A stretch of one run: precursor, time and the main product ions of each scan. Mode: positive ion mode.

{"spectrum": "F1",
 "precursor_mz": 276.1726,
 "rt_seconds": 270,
 "mz": [274.187, 175.065, 273.207, 160.071, 188.071, 159.069, 146.061, 173.079, 176.070, 147.067],
 "intensity": [999, 472, 261, 105, 96, 83, 71, 59, 48, 46]}

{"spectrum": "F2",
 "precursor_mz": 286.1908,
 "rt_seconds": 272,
 "mz": [198.092, 159.069, 175.065, 172.077, 184.076, 284.203, 162.057, 199.097, 185.082, 158.060, 188.072, 183.070, 174.059, 160.074, 226.121, 176.070, 212.106, 147.070, 146.062, 240.139, 130.066, 187.063, 156.080, 186.079, 173.081, 144.047, 196.076, 213.108],
 "intensity": [999, 918, 658, 527, 496, 428, 232, 224, 223, 221, 199, 162, 134, 117, 116, 112, 112, 103, 90, 88, 76, 74, 70, 69, 66, 63, 49, 45]}

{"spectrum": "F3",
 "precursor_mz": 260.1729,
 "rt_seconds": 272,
 "mz": [175.065, 186.054, 188.069, 147.066, 258.153, 176.065, 130.066, 190.083, 200.100, 146.058, 172.077, 202.093, 189.083, 148.071, 159.072, 174.064, 199.062, 119.075],
 "intensity": [999, 253, 236, 205, 205, 175, 142, 139, 137, 132, 130, 125, 90, 85, 80, 80, 69, 57]}

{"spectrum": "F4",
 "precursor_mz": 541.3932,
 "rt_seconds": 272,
 "mz": [270.187, 272.203, 271.189, 273.205],
 "intensity": [999, 742, 183, 87]}

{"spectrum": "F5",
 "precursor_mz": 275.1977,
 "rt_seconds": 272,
 "mz": [273.207, 272.203, 159.069, 160.071, 173.080, 172.077, 175.064],
 "intensity": [999, 594, 284, 201, 170, 165, 57]}

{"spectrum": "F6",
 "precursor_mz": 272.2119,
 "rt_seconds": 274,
 "mz": [159.070, 172.077, 270.188, 184.076, 185.083, 160.073, 173.082, 186.091, 168.081, 158.061],
 "intensity": [999, 612, 504, 390, 184, 136, 116, 90, 43, 41]}

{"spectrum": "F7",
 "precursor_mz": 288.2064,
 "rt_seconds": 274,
 "mz": [159.070, 175.063, 286.182, 172.077, 186.087, 162.057, 160.072, 188.072, 158.061, 146.060, 173.081, 176.069, 174.058, 270.186, 184.075, 147.068, 214.122, 144.047, 130.067, 200.102, 198.091],
 "intensity": [999, 488, 374, 320, 269, 258, 161, 157, 106, 80, 80, 79, 74, 72, 66, 53, 53, 49, 48, 45, 41]}

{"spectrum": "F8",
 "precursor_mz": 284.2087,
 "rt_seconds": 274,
 "mz": [186.058, 175.065, 184.077, 146.061, 198.093, 172.075, 188.070, 159.068, 185.084, 174.061, 212.106, 176.069, 162.058, 202.090, 158.062, 200.079, 187.059, 183.065, 189.079, 226.126, 120.044, 147.069, 196.076, 199.105],
 "intensity": [999, 828, 426, 407, 332, 331, 258, 210, 133, 118, 115, 112, 110, 109, 95, 86, 83, 82, 82, 65, 63, 57, 50, 46]}

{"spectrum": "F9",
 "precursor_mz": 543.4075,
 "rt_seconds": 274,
 "mz": [272.202, 270.186, 273.208],
 "intensity": [999, 235, 140]}

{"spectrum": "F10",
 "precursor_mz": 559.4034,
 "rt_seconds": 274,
 "mz": [272.201, 288.199, 273.204, 270.184, 289.200],
 "intensity": [999, 403, 238, 188, 109]}

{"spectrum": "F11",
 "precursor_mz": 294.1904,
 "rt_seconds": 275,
 "mz": [159.068, 210.096, 172.079, 130.064, 184.071, 211.099, 160.079, 198.092, 173.082, 177.037, 183.067, 188.085, 158.063, 218.075, 265.066, 182.825, 129.077, 186.097, 164.054, 196.067, 209.087, 107.050, 185.075, 197.085, 212.107, 225.112, 174.090, 200.107],
 "intensity": [999, 971, 713, 622, 531, 391, 370, 370, 280, 259, 251, 251, 245, 210, 203, 196, 189, 189, 182, 175, 175, 161, 161, 154, 154, 154, 147, 147]}

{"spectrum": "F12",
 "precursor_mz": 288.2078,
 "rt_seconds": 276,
 "mz": [159.070, 175.065, 286.185, 172.077, 186.089, 188.072, 162.057, 158.061, 176.069, 147.068, 146.060, 160.072, 270.186, 189.077, 144.045, 174.057, 173.084, 187.091, 200.101, 214.119, 130.067],
 "intensity": [999, 839, 379, 319, 247, 232, 192, 145, 127, 122, 113, 107, 71, 69, 61, 61, 57, 44, 44, 44, 42]}

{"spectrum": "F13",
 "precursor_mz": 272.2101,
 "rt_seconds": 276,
 "mz": [159.068, 270.186, 172.077, 184.076, 185.083, 175.066, 186.063, 173.083, 160.075, 168.088, 147.064, 187.058, 188.074, 130.064, 146.060],
 "intensity": [999, 783, 762, 560, 325, 206, 157, 144, 124, 65, 61, 61, 51, 47, 45]}

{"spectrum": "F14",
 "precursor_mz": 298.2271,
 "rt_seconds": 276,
 "mz": [172.078, 159.069, 173.080, 296.204, 160.073, 198.094, 184.077, 199.100, 210.094, 158.059, 186.089, 130.063],
 "intensity": [999, 805, 200, 168, 120, 112, 87, 62, 58, 56, 44, 40]}

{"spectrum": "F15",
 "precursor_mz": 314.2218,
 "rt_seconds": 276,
 "mz": [159.069, 172.078, 184.076, 162.053, 175.063, 173.081, 186.089, 312.200, 185.085, 158.061, 196.077, 160.074, 198.095, 174.056, 188.073, 183.065, 199.096, 296.211, 202.089, 212.108, 130.066, 265.023, 216.108, 226.040, 207.034, 214.130, 297.202, 189.064],
 "intensity": [999, 999, 718, 460, 443, 333, 246, 239, 235, 233, 224, 219, 208, 174, 163, 152, 148, 139, 136, 136, 110, 109, 103, 103, 90, 85, 80, 78]}

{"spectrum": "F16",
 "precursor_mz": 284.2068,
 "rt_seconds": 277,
 "mz": [186.057, 175.064, 146.063, 188.073, 159.069, 174.058, 176.071, 200.073, 184.076, 162.058, 147.068, 185.081, 172.078, 198.092, 173.082, 202.089, 189.077, 187.060, 93.058, 214.083],
 "intensity": [999, 959, 477, 321, 194, 155, 147, 118, 92, 91, 88, 81, 78, 72, 68, 66, 64, 49, 47, 44]}

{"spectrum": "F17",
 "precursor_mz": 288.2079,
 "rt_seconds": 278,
 "mz": [175.065, 159.070, 286.184, 172.078, 188.072, 186.083, 162.056, 176.069, 160.072, 158.061, 146.063, 147.069, 144.046, 174.057, 189.076, 173.082, 270.185, 130.065, 200.104, 214.122, 202.086],
 "intensity": [999, 945, 481, 288, 262, 230, 227, 153, 140, 135, 129, 117, 69, 59, 58, 57, 55, 52, 47, 47, 44]}

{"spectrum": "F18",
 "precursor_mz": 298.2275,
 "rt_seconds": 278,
 "mz": [172.077, 159.069, 173.082, 160.072, 296.205, 184.078, 198.094, 186.088, 210.092, 145.054, 183.072, 158.060],
 "intensity": [999, 655, 251, 186, 161, 119, 117, 84, 64, 52, 47, 41]}

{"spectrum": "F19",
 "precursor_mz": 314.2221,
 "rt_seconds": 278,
 "mz": [159.069, 172.077, 175.065, 184.076, 162.057, 160.072, 198.092, 296.201, 158.062, 174.060, 188.075, 312.195, 173.081, 185.082, 176.070, 212.108, 224.110, 146.064, 216.101, 202.088, 210.093, 196.077, 217.107, 197.083, 186.089, 230.122, 130.064, 143.065],
 "intensity": [999, 721, 618, 442, 291, 290, 246, 233, 200, 196, 181, 178, 148, 139, 137, 136, 130, 128, 128, 112, 108, 103, 93, 88, 87, 87, 74, 71]}

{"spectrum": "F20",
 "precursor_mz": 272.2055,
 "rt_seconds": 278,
 "mz": [272.202, 270.186, 159.068, 185.082, 184.079, 172.076, 175.063, 186.064, 173.086, 214.118, 168.083, 187.092, 176.063, 147.060, 131.061, 188.069, 145.054, 229.836, 158.061, 169.081, 196.071, 200.079, 174.083, 178.040, 160.079, 212.113],
 "intensity": [999, 370, 255, 188, 177, 106, 93, 66, 32, 29, 28, 28, 24, 24, 22, 21, 19, 18, 18, 18, 17, 17, 16, 16, 16, 16]}

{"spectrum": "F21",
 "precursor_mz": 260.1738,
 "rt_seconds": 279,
 "mz": [175.063, 147.069, 188.075, 186.053, 258.155, 146.062, 162.061, 176.068, 244.170, 149.073, 106.063, 157.053, 187.055, 174.898, 130.064, 174.056],
 "intensity": [999, 282, 131, 123, 116, 99, 92, 86, 72, 64, 63, 59, 59, 50, 46, 46]}

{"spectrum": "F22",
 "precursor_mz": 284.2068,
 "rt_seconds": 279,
 "mz": [186.057, 175.064, 188.071, 184.077, 146.062, 174.055, 159.068, 200.071, 202.087, 172.079, 189.083, 147.067, 185.082, 176.068, 198.095],
 "intensity": [999, 551, 210, 181, 175, 167, 144, 130, 127, 108, 90, 83, 69, 66, 57]}

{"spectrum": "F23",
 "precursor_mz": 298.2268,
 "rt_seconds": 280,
 "mz": [159.068, 172.077, 296.202, 173.081, 160.072, 210.090, 184.078, 198.093, 183.073, 186.090, 185.085, 158.062, 200.101, 212.107, 175.066, 211.097],
 "intensity": [999, 953, 336, 324, 227, 150, 130, 118, 94, 78, 72, 70, 57, 54, 47, 42]}

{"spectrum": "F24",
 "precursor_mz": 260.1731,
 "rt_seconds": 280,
 "mz": [175.063, 188.071, 147.066, 176.065, 146.057, 186.060, 214.124, 174.051, 258.156, 172.077, 201.073, 202.086, 148.040, 159.072, 216.103, 103.052, 161.047, 133.053, 148.094, 185.211, 104.051, 174.945, 189.086],
 "intensity": [999, 245, 224, 189, 182, 156, 112, 107, 84, 82, 77, 75, 68, 68, 65, 63, 58, 49, 49, 49, 47, 44, 44]}

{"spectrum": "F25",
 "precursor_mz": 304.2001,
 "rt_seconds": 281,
 "mz": [175.063, 302.212, 188.070, 174.048, 202.084, 215.092, 93.046, 276.190, 133.061, 158.061, 185.081, 258.148, 147.072, 172.077, 190.092, 286.188, 146.061, 162.060, 178.056, 261.168, 173.073, 244.150, 148.079, 198.092, 186.060, 189.070, 285.214],
 "intensity": [999, 318, 269, 175, 148, 108, 97, 97, 86, 86, 86, 86, 81, 78, 78, 78, 75, 75, 67, 65, 59, 59, 57, 57, 54, 51, 51]}

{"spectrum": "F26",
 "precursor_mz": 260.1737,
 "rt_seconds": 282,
 "mz": [175.064, 186.056, 188.072, 147.069, 189.083, 176.070, 146.064, 174.056, 130.063, 177.064, 186.898, 201.082, 104.051, 133.057, 120.079, 217.163, 212.102, 172.077, 187.055, 218.169, 258.150, 202.086, 159.067],
 "intensity": [999, 255, 205, 186, 186, 180, 166, 101, 77, 73, 69, 63, 61, 61, 59, 59, 47, 45, 45, 45, 45, 43, 41]}

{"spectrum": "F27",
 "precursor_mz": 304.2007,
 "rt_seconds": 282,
 "mz": [175.062, 302.209, 188.067, 186.082, 176.071, 146.064, 262.922, 159.066, 270.143, 161.044, 172.081, 180.112, 200.073, 284.192, 301.201, 215.101, 228.099, 229.111, 178.056, 202.091, 256.145, 286.194, 158.076, 189.083, 148.086, 170.059, 216.095, 225.077],
 "intensity": [999, 589, 520, 264, 219, 183, 166, 154, 154, 150, 130, 130, 130, 122, 118, 110, 110, 106, 102, 102, 102, 102, 93, 93, 81, 81, 81, 81]}

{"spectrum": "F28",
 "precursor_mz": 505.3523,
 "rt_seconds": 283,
 "mz": [153.130, 171.137, 135.121, 136.122, 115.075, 107.090, 111.090, 299.224, 189.144, 109.104, 154.135, 179.146, 170.151, 289.124, 243.214, 157.181],
 "intensity": [999, 208, 171, 141, 126, 87, 87, 79, 74, 72, 67, 62, 59, 57, 47, 42]}

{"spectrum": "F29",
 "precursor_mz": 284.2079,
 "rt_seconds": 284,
 "mz": [186.057, 175.064, 188.070, 174.056, 146.061, 184.076, 202.087, 187.057, 200.074, 172.075, 159.069, 147.070, 201.078],
 "intensity": [999, 281, 171, 151, 146, 127, 85, 63, 62, 56, 55, 50, 46]}

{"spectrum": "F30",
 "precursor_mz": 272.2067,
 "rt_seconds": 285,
 "mz": [184.075, 270.184, 159.067, 172.078, 175.066, 185.085, 160.065, 189.083, 188.060, 187.046, 199.090, 146.069, 202.087, 147.072, 200.071, 186.097, 232.141],
 "intensity": [999, 611, 585, 410, 382, 369, 213, 175, 136, 103, 94, 78, 78, 74, 74, 68, 65]}

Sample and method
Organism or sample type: Pseudomonas aeruginosa
Mass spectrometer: microTOF LC
Study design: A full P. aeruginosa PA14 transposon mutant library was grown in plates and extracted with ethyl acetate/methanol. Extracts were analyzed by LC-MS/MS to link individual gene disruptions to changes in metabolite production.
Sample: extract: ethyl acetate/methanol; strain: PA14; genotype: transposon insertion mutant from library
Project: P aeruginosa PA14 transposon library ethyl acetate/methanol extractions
